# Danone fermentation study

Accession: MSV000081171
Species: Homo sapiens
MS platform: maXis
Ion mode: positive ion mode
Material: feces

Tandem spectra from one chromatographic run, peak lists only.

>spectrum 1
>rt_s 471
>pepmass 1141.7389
<1141.740, 1000>; <1138.791, 135>; <1137.850, 95>; <164.930, 91>; <1139.336, 85>
<1095.759, 71>; <1137.790, 71>; <1107.529, 67>; <455.314, 65>; <368.824, 63>
<418.802, 61>; <1096.751, 61>; <394.256, 59>; <167.082, 57>

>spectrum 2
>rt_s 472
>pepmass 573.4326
<573.435, 1000>; <257.030, 163>; <570.448, 116>; <81.031, 95>; <149.061, 88>
<239.026, 76>; <337.114, 74>; <571.354, 67>; <87.042, 66>; <183.031, 62>
<312.964, 50>; <358.697, 50>; <405.193, 50>; <313.084, 45>

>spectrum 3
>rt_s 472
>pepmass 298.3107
<256.262, 1000>; <298.314, 879>; <257.263, 207>; <116.105, 74>; <85.102, 72>
<239.168, 72>; <186.014, 69>; <135.968, 66>; <276.201, 63>; <283.174, 63>
<192.879, 58>; <112.118, 52>; <84.080, 50>; <197.098, 50>

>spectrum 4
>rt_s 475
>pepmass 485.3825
<485.383, 1000>; <465.376, 100>; <132.088, 48>; <265.186, 46>; <85.099, 45>
<175.130, 45>; <483.350, 45>; <137.103, 40>; <179.102, 39>; <317.291, 39>
<84.088, 37>; <151.069, 37>; <231.962, 37>; <101.076, 34>

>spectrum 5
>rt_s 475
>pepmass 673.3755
<670.455, 1000>; <670.964, 739>; <669.958, 453>; <673.368, 345>; <671.448, 288>
<670.858, 90>; <345.217, 88>; <465.339, 88>; <408.204, 83>; <670.893, 81>
<670.395, 79>; <631.393, 75>; <333.132, 73>; <263.039, 67>

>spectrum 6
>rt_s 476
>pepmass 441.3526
<441.355, 1000>; <439.509, 236>; <438.505, 141>; <425.341, 70>; <270.203, 62>
<147.116, 54>; <199.113, 48>; <423.332, 48>; <99.080, 47>; <294.206, 45>
<143.108, 39>; <223.199, 38>; <123.114, 35>; <169.102, 35>

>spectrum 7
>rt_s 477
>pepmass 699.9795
<699.980, 1000>; <215.144, 198>; <696.992, 192>; <337.105, 155>; <117.091, 153>
<697.496, 149>; <175.131, 145>; <540.464, 116>; <487.310, 88>; <696.559, 86>
<697.585, 86>; <328.137, 80>; <696.642, 80>; <413.301, 76>

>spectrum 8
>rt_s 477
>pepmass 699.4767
<699.475, 1000>; <117.092, 158>; <697.009, 157>; <697.506, 139>; <697.968, 99>
<459.325, 90>; <491.120, 80>; <313.199, 78>; <696.439, 73>; <337.106, 66>
<349.182, 65>; <176.135, 56>; <696.596, 53>; <244.163, 51>

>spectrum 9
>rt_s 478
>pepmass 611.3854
<611.392, 1000>; <87.044, 225>; <609.419, 214>; <608.907, 108>; <609.600, 102>
<258.166, 100>; <203.131, 90>; <261.129, 72>; <425.342, 52>; <173.076, 51>
<225.088, 43>; <101.057, 41>; <287.187, 41>; <554.325, 41>

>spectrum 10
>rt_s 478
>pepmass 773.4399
<459.324, 1000>; <460.330, 263>; <337.107, 244>; <338.107, 61>; <773.436, 44>
<459.274, 38>; <461.336, 36>; <262.187, 23>; <311.295, 21>

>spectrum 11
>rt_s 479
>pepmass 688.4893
<117.090, 1000>; <186.126, 521>; <215.145, 340>; <244.165, 239>; <233.175, 230>
<175.133, 226>; <371.240, 166>; <101.096, 147>; <302.210, 143>; <389.251, 143>
<81.029, 141>; <99.079, 139>; <679.468, 135>; <685.446, 135>

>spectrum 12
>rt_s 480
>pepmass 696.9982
<697.008, 1000>; <117.091, 500>; <233.173, 467>; <215.157, 390>; <688.497, 343>
<447.292, 314>; <175.134, 295>; <311.293, 291>; <273.190, 286>; <688.984, 281>
<302.706, 252>; <401.223, 252>; <219.191, 248>; <429.281, 229>

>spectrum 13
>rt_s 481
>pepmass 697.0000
<697.000, 1000>; <215.149, 488>; <447.291, 442>; <244.164, 427>; <117.091, 367>
<175.134, 311>; <273.182, 279>; <630.928, 233>; <688.995, 233>; <429.281, 223>
<81.072, 205>; <186.121, 201>; <302.205, 201>; <331.212, 201>

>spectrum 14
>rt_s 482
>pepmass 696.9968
<696.999, 1000>; <117.091, 979>; <175.133, 905>; <688.487, 673>; <302.200, 503>
<244.163, 483>; <215.147, 449>; <99.079, 435>; <505.333, 415>; <389.250, 401>
<379.362, 388>; <137.105, 381>; <694.506, 374>; <314.209, 361>

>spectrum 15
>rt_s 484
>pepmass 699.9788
<699.980, 1000>; <698.474, 274>; <697.002, 134>; <233.174, 77>; <698.007, 66>
<273.183, 54>; <175.133, 53>; <697.458, 51>; <697.493, 50>; <447.296, 49>
<215.142, 47>; <401.229, 47>; <244.169, 46>; <563.370, 44>

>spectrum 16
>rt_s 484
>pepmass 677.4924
<365.134, 1000>; <337.104, 373>; <366.135, 175>; <175.133, 154>; <166.126, 111>
<233.171, 107>; <157.123, 75>; <204.153, 74>; <338.111, 70>; <101.095, 70>
<117.097, 65>; <309.223, 61>; <675.441, 59>; <115.078, 55>

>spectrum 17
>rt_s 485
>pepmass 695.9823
<117.092, 1000>; <694.465, 785>; <693.447, 735>; <389.251, 703>; <695.991, 611>
<563.362, 604>; <688.488, 570>; <233.173, 537>; <116.082, 446>; <229.164, 405>
<115.077, 388>; <689.485, 372>; <687.973, 355>; <244.164, 347>

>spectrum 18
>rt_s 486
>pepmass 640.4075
<640.410, 1000>; <638.440, 245>; <87.043, 210>; <637.529, 157>; <617.418, 108>
<325.198, 81>; <203.128, 78>; <88.046, 62>; <258.165, 60>; <637.938, 60>
<636.752, 57>; <638.541, 55>; <243.956, 54>; <359.208, 52>

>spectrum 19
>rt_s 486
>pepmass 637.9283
<87.044, 1000>; <637.923, 554>; <617.451, 344>; <635.455, 272>; <635.173, 263>
<145.087, 245>; <635.138, 245>; <325.202, 237>; <117.072, 214>; <89.061, 196>
<409.335, 192>; <635.417, 188>; <273.155, 170>; <311.294, 170>

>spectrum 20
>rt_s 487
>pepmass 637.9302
<87.044, 1000>; <637.933, 910>; <635.410, 583>; <200.126, 469>; <635.447, 384>
<287.182, 379>; <229.143, 346>; <337.100, 303>; <203.128, 270>; <261.181, 246>
<325.193, 223>; <617.413, 213>; <635.144, 213>; <99.046, 199>

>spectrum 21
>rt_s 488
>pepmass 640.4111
<640.407, 1000>; <637.935, 224>; <87.045, 158>; <638.445, 98>; <637.533, 89>
<229.139, 73>; <200.127, 56>; <617.410, 54>; <203.124, 46>; <81.032, 44>
<283.268, 43>; <337.114, 43>; <417.246, 38>; <620.511, 34>

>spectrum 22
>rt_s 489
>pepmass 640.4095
<640.410, 1000>; <638.439, 246>; <637.935, 193>; <87.043, 173>; <200.123, 58>
<229.145, 56>; <258.165, 47>; <287.187, 46>; <637.450, 44>; <638.537, 34>
<101.093, 33>; <637.563, 31>; <337.101, 25>; <617.403, 24>

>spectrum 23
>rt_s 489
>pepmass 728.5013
<728.501, 1000>; <726.025, 166>; <117.091, 148>; <726.522, 132>; <175.136, 80>
<725.615, 76>; <724.609, 69>; <157.123, 61>; <186.127, 57>; <302.214, 50>
<726.612, 48>; <273.191, 39>; <313.198, 36>; <726.467, 29>

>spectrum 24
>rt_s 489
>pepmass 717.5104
<117.091, 1000>; <414.302, 373>; <186.124, 370>; <175.134, 328>; <215.143, 249>
<176.138, 233>; <233.178, 210>; <447.294, 202>; <621.413, 165>; <679.472, 162>
<337.111, 151>; <715.513, 140>; <696.590, 132>; <321.257, 129>

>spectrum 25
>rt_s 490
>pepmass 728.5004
<728.498, 1000>; <726.019, 209>; <117.092, 108>; <726.521, 84>; <175.131, 63>
<414.304, 58>; <244.168, 51>; <726.481, 50>; <724.608, 44>; <447.300, 37>
<725.599, 36>; <717.513, 35>; <337.110, 32>; <186.122, 31>

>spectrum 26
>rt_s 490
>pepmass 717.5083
<117.091, 1000>; <175.134, 932>; <186.127, 417>; <244.169, 386>; <291.219, 212>
<157.103, 183>; <273.185, 181>; <414.311, 168>; <715.535, 166>; <233.177, 156>
<215.142, 154>; <715.474, 149>; <101.096, 139>; <81.030, 131>

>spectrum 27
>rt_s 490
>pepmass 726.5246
<726.520, 1000>; <723.600, 850>; <724.609, 759>; <117.091, 743>; <723.536, 639>
<175.134, 502>; <724.471, 395>; <723.396, 382>; <233.181, 348>; <166.129, 330>
<337.107, 330>; <87.043, 326>; <244.171, 300>; <302.216, 292>

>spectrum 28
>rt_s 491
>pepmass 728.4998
<728.499, 1000>; <726.020, 151>; <726.524, 122>; <175.130, 40>; <186.126, 35>
<244.166, 33>; <117.090, 32>; <157.121, 28>; <215.146, 28>; <81.031, 25>
<389.248, 23>; <99.081, 21>; <233.174, 21>; <273.185, 21>

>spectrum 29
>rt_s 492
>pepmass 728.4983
<728.497, 1000>; <726.522, 153>; <726.026, 142>; <117.091, 58>; <175.134, 39>
<186.124, 33>; <244.168, 33>; <447.288, 33>; <157.104, 30>; <337.106, 28>
<387.235, 28>; <717.507, 27>; <273.188, 26>; <302.204, 21>

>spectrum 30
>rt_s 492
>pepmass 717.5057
<117.091, 1000>; <186.124, 620>; <215.148, 402>; <273.187, 397>; <175.135, 380>
<233.176, 378>; <244.168, 349>; <157.105, 239>; <99.081, 220>; <81.030, 210>
<115.075, 148>; <679.464, 134>; <505.335, 132>; <101.095, 129>

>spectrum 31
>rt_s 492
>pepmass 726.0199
<726.026, 1000>; <175.133, 408>; <723.596, 408>; <722.579, 324>; <117.091, 289>
<717.505, 272>; <233.174, 264>; <273.188, 247>; <99.080, 227>; <186.121, 225>
<447.293, 166>; <157.121, 160>; <215.142, 156>; <244.169, 135>

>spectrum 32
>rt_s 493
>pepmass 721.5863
<721.589, 1000>; <117.091, 771>; <273.187, 403>; <186.124, 401>; <233.173, 398>
<175.131, 390>; <719.493, 300>; <99.079, 297>; <621.423, 289>; <506.336, 278>
<563.369, 240>; <717.510, 234>; <331.213, 226>; <679.462, 226>

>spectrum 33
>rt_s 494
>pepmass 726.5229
<726.524, 1000>; <117.090, 940>; <175.134, 605>; <273.186, 399>; <723.398, 399>
<244.164, 378>; <717.510, 328>; <108.085, 298>; <725.003, 294>; <563.371, 289>
<186.130, 287>; <722.590, 259>; <233.173, 255>; <723.594, 248>

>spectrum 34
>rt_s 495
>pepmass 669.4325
<669.430, 1000>; <666.957, 262>; <87.043, 202>; <667.457, 199>; <311.182, 102>
<325.197, 68>; <646.438, 67>; <203.125, 65>; <666.211, 64>; <569.205, 58>
<221.149, 55>; <101.090, 53>; <175.131, 53>; <393.765, 53>

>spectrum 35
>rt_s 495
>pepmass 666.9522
<87.044, 1000>; <666.953, 911>; <663.421, 375>; <663.464, 323>; <200.127, 272>
<229.143, 251>; <599.426, 251>; <663.551, 226>; <664.448, 204>; <664.499, 204>
<288.194, 183>; <337.101, 162>; <199.148, 157>; <245.812, 153>

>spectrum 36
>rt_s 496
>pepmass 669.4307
<669.428, 1000>; <87.044, 373>; <666.949, 202>; <667.456, 198>; <229.140, 79>
<203.123, 56>; <667.539, 54>; <287.183, 52>; <651.613, 51>; <258.164, 48>
<650.502, 47>; <414.312, 43>; <650.624, 43>; <175.132, 41>

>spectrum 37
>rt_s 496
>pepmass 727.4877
<727.489, 1000>; <233.172, 183>; <725.008, 159>; <115.075, 156>; <117.091, 131>
<175.133, 130>; <302.208, 128>; <725.504, 115>; <331.191, 109>; <447.295, 109>
<337.104, 103>; <273.191, 97>; <101.073, 88>; <185.115, 88>

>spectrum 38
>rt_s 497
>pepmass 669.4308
<669.433, 1000>; <87.044, 296>; <667.453, 269>; <666.961, 251>; <258.164, 97>
<81.033, 52>; <200.119, 49>; <203.129, 46>; <229.140, 34>; <316.204, 28>
<287.683, 27>; <287.183, 26>; <432.305, 25>; <646.440, 25>

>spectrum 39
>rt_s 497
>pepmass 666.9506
<666.955, 1000>; <87.043, 786>; <664.471, 410>; <663.545, 241>; <203.134, 231>
<229.142, 218>; <200.113, 118>; <449.341, 118>; <664.976, 116>; <337.108, 100>
<233.178, 98>; <117.093, 94>; <299.281, 90>; <663.435, 84>

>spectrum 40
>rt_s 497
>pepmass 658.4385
<87.044, 1000>; <229.142, 271>; <203.130, 174>; <337.113, 125>; <261.169, 113>
<88.048, 94>; <658.446, 92>; <81.030, 88>; <287.689, 88>; <557.382, 74>
<623.466, 74>; <656.474, 74>; <359.214, 70>; <313.729, 68>

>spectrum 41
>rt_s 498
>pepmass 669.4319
<669.430, 1000>; <666.953, 374>; <667.459, 186>; <87.044, 179>; <200.123, 53>
<203.127, 46>; <81.030, 42>; <229.149, 40>; <646.425, 37>; <646.936, 31>
<241.101, 28>; <258.168, 28>; <311.290, 26>; <261.167, 22>

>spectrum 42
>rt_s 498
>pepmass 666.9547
<87.045, 1000>; <666.956, 752>; <229.140, 214>; <664.551, 214>; <664.467, 171>
<646.436, 121>; <258.163, 116>; <663.554, 109>; <81.032, 100>; <646.943, 88>
<610.031, 73>; <599.426, 71>; <221.157, 69>; <365.133, 69>

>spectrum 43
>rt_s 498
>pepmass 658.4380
<87.043, 1000>; <203.131, 262>; <200.121, 215>; <655.458, 193>; <81.030, 140>
<395.263, 132>; <338.101, 110>; <261.169, 107>; <533.331, 105>; <113.059, 100>
<261.129, 97>; <319.208, 97>; <189.131, 95>; <655.582, 95>

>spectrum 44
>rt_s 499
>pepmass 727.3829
<337.105, 1000>; <338.110, 222>; <117.091, 157>; <723.392, 74>; <724.996, 69>
<725.518, 67>; <87.043, 51>; <233.171, 46>; <157.105, 46>; <413.261, 39>
<175.130, 38>; <685.436, 35>; <108.087, 34>; <115.073, 34>

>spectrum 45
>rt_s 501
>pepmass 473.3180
<473.324, 1000>; <361.192, 846>; <305.131, 724>; <249.067, 439>; <471.330, 421>
<417.252, 398>; <418.257, 214>; <363.178, 190>; <333.826, 142>; <173.038, 131>
<221.150, 122>; <362.190, 119>; <297.168, 110>; <337.102, 107>

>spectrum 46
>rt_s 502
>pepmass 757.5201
<757.518, 1000>; <755.041, 138>; <755.541, 114>; <117.092, 77>; <233.173, 53>
<244.168, 30>; <365.142, 30>; <754.556, 25>; <754.604, 23>; <389.254, 22>
<360.251, 20>; <679.459, 19>; <366.136, 18>; <331.211, 17>

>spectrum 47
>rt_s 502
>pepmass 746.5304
<117.091, 1000>; <744.841, 657>; <215.145, 538>; <186.125, 497>; <175.132, 456>
<244.164, 310>; <233.175, 292>; <273.186, 246>; <262.204, 190>; <737.505, 190>
<302.206, 188>; <291.217, 180>; <447.292, 173>; <744.508, 162>

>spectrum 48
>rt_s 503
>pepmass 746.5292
<117.091, 1000>; <186.124, 714>; <175.134, 592>; <744.837, 504>; <215.144, 411>
<233.176, 336>; <447.295, 327>; <99.081, 307>; <244.165, 297>; <621.415, 273>
<273.189, 244>; <302.208, 222>; <389.258, 207>; <157.120, 187>

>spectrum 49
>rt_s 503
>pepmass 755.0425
<755.039, 1000>; <117.091, 638>; <747.030, 312>; <302.206, 310>; <753.070, 297>
<679.464, 295>; <389.250, 291>; <447.293, 256>; <175.134, 254>; <752.573, 241>
<215.146, 236>; <186.125, 215>; <746.529, 213>; <273.191, 197>

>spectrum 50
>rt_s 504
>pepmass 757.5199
<757.519, 1000>; <755.044, 175>; <755.547, 134>; <117.091, 55>; <175.135, 39>
<215.149, 27>; <233.169, 19>; <447.288, 16>; <505.341, 16>; <754.527, 16>
<244.166, 16>; <302.710, 15>; <747.023, 14>; <302.212, 14>

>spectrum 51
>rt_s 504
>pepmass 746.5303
<117.090, 1000>; <744.851, 626>; <215.144, 623>; <175.131, 592>; <244.167, 527>
<273.191, 445>; <233.173, 377>; <186.124, 370>; <447.292, 358>; <99.080, 338>
<505.333, 329>; <621.418, 318>; <737.501, 285>; <302.210, 265>

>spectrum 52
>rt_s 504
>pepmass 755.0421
<755.041, 1000>; <215.149, 293>; <117.092, 287>; <752.579, 243>; <747.043, 232>
<175.132, 229>; <447.295, 206>; <331.222, 205>; <233.176, 188>; <273.189, 185>
<365.142, 182>; <746.520, 159>; <752.514, 150>; <679.448, 142>

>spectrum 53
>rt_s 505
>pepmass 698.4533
<698.454, 1000>; <87.043, 237>; <696.474, 208>; <695.970, 170>; <229.144, 93>
<203.130, 86>; <675.953, 43>; <184.067, 39>; <696.609, 36>; <287.181, 34>
<675.458, 32>; <258.162, 31>; <313.197, 31>; <145.084, 29>

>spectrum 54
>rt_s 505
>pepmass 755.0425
<755.045, 1000>; <447.295, 398>; <117.093, 367>; <175.135, 259>; <331.219, 214>
<365.136, 195>; <389.253, 195>; <679.464, 193>; <746.528, 184>; <233.173, 172>
<621.418, 171>; <505.336, 161>; <186.121, 148>; <115.073, 118>

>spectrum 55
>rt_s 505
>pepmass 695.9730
<695.977, 1000>; <87.043, 738>; <693.499, 166>; <694.000, 162>; <675.436, 141>
<88.046, 125>; <675.958, 121>; <229.146, 108>; <693.575, 107>; <399.239, 99>
<203.127, 92>; <175.139, 90>; <204.133, 88>; <680.584, 76>

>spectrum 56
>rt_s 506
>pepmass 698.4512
<698.451, 1000>; <695.974, 264>; <87.044, 196>; <696.479, 141>; <675.447, 40>
<203.129, 39>; <81.031, 28>; <695.000, 28>; <229.141, 25>; <117.091, 25>
<646.426, 25>; <678.581, 21>; <695.915, 20>; <244.167, 18>

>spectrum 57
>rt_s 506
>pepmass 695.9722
<695.979, 1000>; <87.043, 860>; <200.126, 258>; <675.958, 180>; <203.133, 164>
<693.488, 147>; <675.456, 144>; <261.165, 131>; <693.996, 124>; <117.090, 115>
<81.031, 113>; <190.905, 84>; <258.164, 84>; <157.122, 75>

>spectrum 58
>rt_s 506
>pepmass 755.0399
<755.038, 1000>; <302.204, 354>; <563.375, 343>; <175.130, 340>; <389.246, 295>
<447.291, 295>; <505.334, 287>; <273.193, 279>; <115.075, 261>; <233.177, 255>
<387.235, 250>; <621.425, 239>; <117.088, 221>; <694.578, 213>

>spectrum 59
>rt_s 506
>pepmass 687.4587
<87.043, 1000>; <200.122, 278>; <685.523, 261>; <81.030, 227>; <203.125, 202>
<101.095, 173>; <99.079, 155>; <685.474, 143>; <683.964, 131>; <204.133, 100>
<175.130, 84>; <117.090, 82>; <684.449, 82>; <684.516, 82>

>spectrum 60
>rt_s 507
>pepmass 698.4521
<698.453, 1000>; <695.974, 237>; <696.480, 209>; <87.044, 169>; <229.142, 45>
<675.968, 45>; <287.180, 42>; <200.126, 34>; <695.586, 24>; <675.441, 24>
<81.032, 23>; <258.167, 23>; <695.529, 22>; <88.046, 21>

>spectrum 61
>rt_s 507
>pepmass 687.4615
<87.044, 1000>; <200.121, 229>; <685.444, 202>; <261.169, 188>; <117.090, 186>
<81.033, 170>; <685.525, 166>; <88.049, 162>; <258.162, 150>; <203.132, 132>
<233.173, 113>; <101.097, 107>; <196.979, 97>; <145.084, 91>

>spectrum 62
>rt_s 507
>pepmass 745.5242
<745.518, 1000>; <175.130, 484>; <117.091, 458>; <244.167, 453>; <186.124, 336>
<115.076, 328>; <621.418, 290>; <99.078, 275>; <743.545, 267>; <743.858, 256>
<302.206, 233>; <157.103, 216>; <447.290, 216>; <233.171, 197>

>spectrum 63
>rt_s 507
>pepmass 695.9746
<87.044, 1000>; <695.978, 817>; <693.476, 214>; <229.147, 208>; <675.949, 188>
<675.443, 185>; <337.104, 171>; <200.122, 159>; <203.130, 149>; <299.258, 125>
<261.167, 117>; <81.031, 113>; <258.165, 107>; <359.208, 105>

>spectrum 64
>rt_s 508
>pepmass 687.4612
<87.044, 1000>; <229.148, 383>; <685.441, 264>; <258.162, 182>; <115.074, 155>
<279.179, 128>; <88.046, 125>; <190.903, 114>; <337.211, 109>; <684.474, 109>
<117.089, 103>; <371.146, 103>; <145.085, 101>; <669.465, 101>

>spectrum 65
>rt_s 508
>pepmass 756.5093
<756.510, 1000>; <754.033, 250>; <754.559, 146>; <754.606, 132>; <117.091, 110>
<273.188, 99>; <157.119, 85>; <679.462, 85>; <621.434, 83>; <505.342, 76>
<175.132, 74>; <389.248, 74>; <447.298, 73>; <753.480, 67>

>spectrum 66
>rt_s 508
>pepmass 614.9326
<611.385, 1000>; <614.936, 964>; <611.892, 849>; <157.122, 792>; <337.105, 532>
<99.077, 525>; <612.511, 475>; <573.358, 345>; <612.418, 331>; <115.080, 309>
<427.265, 273>; <280.238, 259>; <594.388, 252>; <611.332, 237>

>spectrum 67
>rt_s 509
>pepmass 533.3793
<533.385, 1000>; <531.393, 226>; <282.276, 162>; <294.930, 134>; <531.343, 134>
<531.307, 124>; <117.088, 118>; <221.005, 115>; <531.490, 108>; <199.178, 105>
<530.002, 105>; <274.023, 102>; <350.057, 102>; <531.859, 102>

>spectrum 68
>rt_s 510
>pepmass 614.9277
<614.924, 1000>; <611.389, 992>; <611.886, 834>; <157.123, 711>; <612.424, 579>
<87.046, 529>; <175.141, 479>; <197.075, 421>; <338.110, 421>; <606.436, 322>
<206.141, 306>; <127.111, 298>; <99.082, 289>; <332.256, 264>

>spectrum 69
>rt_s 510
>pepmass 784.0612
<784.062, 1000>; <175.134, 881>; <117.092, 551>; <780.499, 330>; <233.173, 298>
<781.575, 263>; <148.003, 189>; <561.365, 179>; <81.030, 168>; <661.444, 158>
<698.461, 158>; <737.496, 154>; <772.737, 151>; <775.546, 147>

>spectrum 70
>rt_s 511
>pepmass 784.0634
<784.065, 1000>; <117.089, 438>; <175.130, 350>; <233.178, 189>; <737.508, 180>
<781.575, 151>; <313.205, 149>; <337.106, 140>; <780.515, 134>; <81.032, 124>
<186.122, 120>; <244.167, 113>; <545.364, 107>; <87.048, 105>

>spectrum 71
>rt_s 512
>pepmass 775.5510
<117.090, 1000>; <175.134, 567>; <215.144, 436>; <186.125, 432>; <244.164, 418>
<233.175, 286>; <273.185, 265>; <302.210, 203>; <118.092, 198>; <115.076, 179>
<81.033, 151>; <389.257, 150>; <157.104, 139>; <505.339, 130>

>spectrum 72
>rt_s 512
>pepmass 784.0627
<784.064, 1000>; <117.091, 445>; <175.135, 361>; <781.592, 198>; <389.259, 167>
<81.029, 147>; <233.172, 140>; <260.241, 140>; <273.185, 140>; <781.478, 129>
<302.209, 119>; <101.097, 113>; <781.518, 113>; <215.147, 105>

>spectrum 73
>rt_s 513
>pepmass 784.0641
<784.063, 1000>; <117.092, 262>; <389.261, 185>; <81.031, 182>; <775.552, 173>
<781.597, 157>; <233.179, 134>; <175.133, 125>; <101.097, 123>; <186.125, 123>
<679.462, 122>; <776.060, 118>; <447.293, 108>; <87.043, 103>

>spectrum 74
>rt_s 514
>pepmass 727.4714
<727.473, 1000>; <724.993, 296>; <725.493, 261>; <87.044, 254>; <704.473, 114>
<81.031, 77>; <117.089, 65>; <233.179, 58>; <200.122, 51>; <229.143, 50>
<175.132, 43>; <723.598, 43>; <389.259, 39>; <725.549, 39>

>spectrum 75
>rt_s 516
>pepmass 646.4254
<337.104, 1000>; <646.426, 925>; <643.951, 260>; <644.449, 243>; <643.508, 116>
<157.119, 107>; <644.411, 105>; <644.605, 87>; <338.108, 85>; <643.071, 71>
<100.088, 69>; <166.129, 69>; <133.093, 65>; <623.439, 61>

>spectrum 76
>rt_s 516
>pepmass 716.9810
<87.044, 1000>; <203.128, 418>; <117.091, 212>; <200.122, 145>; <233.175, 131>
<258.166, 108>; <175.139, 92>; <229.144, 87>; <287.688, 85>; <713.437, 80>
<359.213, 78>; <337.106, 76>; <578.518, 73>; <579.469, 71>

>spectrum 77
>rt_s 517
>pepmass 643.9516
<640.405, 1000>; <643.956, 656>; <640.917, 517>; <87.044, 488>; <641.479, 397>
<641.402, 324>; <157.119, 221>; <206.144, 221>; <611.382, 188>; <283.275, 168>
<117.087, 164>; <625.889, 160>; <265.174, 156>; <623.428, 152>

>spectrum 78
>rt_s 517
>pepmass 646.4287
<337.105, 1000>; <646.428, 908>; <644.452, 293>; <643.953, 179>; <157.121, 112>
<644.518, 105>; <117.091, 83>; <81.030, 76>; <99.082, 76>; <643.491, 73>
<206.132, 67>; <487.317, 64>; <284.821, 59>; <623.422, 59>

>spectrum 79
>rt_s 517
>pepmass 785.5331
<785.540, 1000>; <447.292, 280>; <273.187, 214>; <783.570, 196>; <175.133, 171>
<117.090, 161>; <783.046, 157>; <621.426, 124>; <776.044, 124>; <505.340, 109>
<365.135, 107>; <244.168, 105>; <215.145, 102>; <87.043, 101>

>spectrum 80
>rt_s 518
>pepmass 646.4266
<646.427, 1000>; <337.106, 755>; <643.952, 366>; <644.454, 290>; <206.138, 108>
<99.078, 105>; <264.183, 86>; <258.173, 83>; <157.122, 70>; <117.092, 65>
<175.134, 60>; <643.472, 48>; <185.112, 38>; <215.161, 38>

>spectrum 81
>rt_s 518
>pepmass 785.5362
<785.535, 1000>; <783.058, 167>; <783.576, 160>; <99.081, 136>; <505.343, 124>
<447.287, 120>; <389.252, 118>; <448.299, 100>; <233.174, 97>; <157.124, 95>
<215.145, 80>; <273.184, 77>; <621.437, 77>; <775.566, 75>

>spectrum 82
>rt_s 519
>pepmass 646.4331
<646.431, 1000>; <337.104, 591>; <644.455, 111>; <643.964, 102>; <87.043, 64>
<117.090, 50>; <81.031, 47>; <99.080, 44>; <157.122, 36>; <233.171, 36>
<321.210, 34>; <643.478, 34>; <206.134, 33>; <232.131, 32>

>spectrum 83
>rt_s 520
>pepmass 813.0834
<813.078, 1000>; <264.267, 595>; <796.667, 401>; <727.473, 357>; <117.092, 313>
<728.493, 306>; <233.174, 262>; <811.094, 254>; <99.080, 250>; <616.597, 250>
<634.624, 218>; <809.470, 214>; <282.280, 202>; <617.596, 198>

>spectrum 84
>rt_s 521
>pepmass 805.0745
<117.092, 1000>; <175.130, 510>; <233.173, 385>; <291.220, 349>; <273.185, 298>
<337.099, 261>; <99.078, 200>; <505.334, 166>; <745.184, 163>; <215.132, 161>
<245.167, 161>; <186.126, 151>; <302.216, 129>; <302.710, 127>

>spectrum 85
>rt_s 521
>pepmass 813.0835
<813.080, 1000>; <264.268, 361>; <273.186, 239>; <117.091, 220>; <810.607, 214>
<809.536, 194>; <175.130, 186>; <679.472, 156>; <337.099, 146>; <244.165, 144>
<727.978, 132>; <797.672, 130>; <302.212, 128>; <634.613, 110>

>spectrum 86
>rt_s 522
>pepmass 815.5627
<815.562, 1000>; <813.586, 206>; <813.083, 185>; <117.092, 68>; <175.131, 29>
<264.267, 26>; <244.165, 25>; <634.608, 23>; <796.672, 22>; <389.256, 21>
<186.125, 21>; <273.188, 18>; <797.667, 17>; <331.730, 15>

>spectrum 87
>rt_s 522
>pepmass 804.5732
<117.090, 1000>; <175.132, 965>; <233.175, 228>; <186.126, 213>; <273.191, 204>
<801.656, 191>; <331.227, 173>; <99.077, 135>; <101.094, 133>; <447.295, 129>
<302.213, 126>; <211.101, 106>; <157.102, 100>; <795.547, 97>

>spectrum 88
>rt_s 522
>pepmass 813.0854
<813.083, 1000>; <117.090, 387>; <264.269, 255>; <337.107, 221>; <175.133, 201>
<810.589, 172>; <186.124, 164>; <233.178, 147>; <447.292, 147>; <273.192, 146>
<215.148, 136>; <81.033, 134>; <661.448, 127>; <505.329, 119>

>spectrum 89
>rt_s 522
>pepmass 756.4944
<756.492, 1000>; <754.019, 247>; <87.043, 217>; <754.516, 193>; <337.106, 123>
<115.076, 91>; <81.032, 70>; <203.127, 52>; <754.605, 52>; <733.995, 44>
<157.121, 43>; <229.149, 38>; <696.598, 35>; <754.158, 35>

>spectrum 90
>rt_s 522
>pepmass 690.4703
<690.470, 1000>; <688.493, 236>; <687.992, 217>; <215.162, 69>; <687.120, 66>
<117.089, 61>; <157.125, 58>; <679.981, 47>; <686.780, 47>; <429.281, 44>
<630.950, 38>; <397.293, 37>; <688.901, 35>; <371.236, 35>

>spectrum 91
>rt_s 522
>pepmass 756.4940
<756.493, 1000>; <754.017, 395>; <754.517, 275>; <87.044, 198>; <337.107, 119>
<754.605, 66>; <203.129, 47>; <733.990, 44>; <115.073, 43>; <215.146, 31>
<734.484, 29>; <345.229, 29>; <754.177, 28>; <81.031, 27>
